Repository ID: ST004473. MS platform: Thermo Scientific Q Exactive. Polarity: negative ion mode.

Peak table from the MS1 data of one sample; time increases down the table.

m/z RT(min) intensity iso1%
226.916 2.51 4.8e5 -
417.647 2.51 1.5e6 -
367.212 2.51 9.8e5 -
455.266 2.51 9.2e5 -
485.312 2.51 8.4e5 -
461.204 2.51 6.7e5 -
531.274 2.52 1.7e6 -
415.307 2.52 1.3e6 -
365.117 2.52 1.3e6 -
457.317 2.52 8.3e5 -
217.072 2.52 7.5e5 -
136.991 2.52 7.2e5 -
511.254 2.52 6.2e5 -
269.067 2.52 5.6e5 -
527.323 2.52 5.2e5 -
529.338 2.52 4.9e5 -
515.432 2.52 4.3e5 -
215.056 2.52 1.2e6 -
353.197 2.52 9.7e5 -
669.164 2.52 9.5e5 -
471.297 2.52 9.0e5 -
609.510 2.52 5.2e5 -
384.321 2.52 4.6e5 -
427.161 2.52 4.6e5 -
299.077 2.53 1.5e6 -
769.503 2.53 1.5e6 -
411.239 2.53 1.2e6 -
429.195 2.53 8.3e5 -
370.305 2.53 8.0e5 -
345.119 2.53 7.9e5 -
513.307 2.53 7.0e5 -
497.312 2.53 6.9e5 -
497.239 2.53 5.7e5 -
158.127 2.53 5.5e5 -
429.338 2.53 5.3e5 -
404.311 2.53 1.7e6 -
257.212 2.53 1.6e6 -
383.208 2.53 1.6e6 -
397.222 2.53 1.4e6 -
375.250 2.53 1.2e6 -
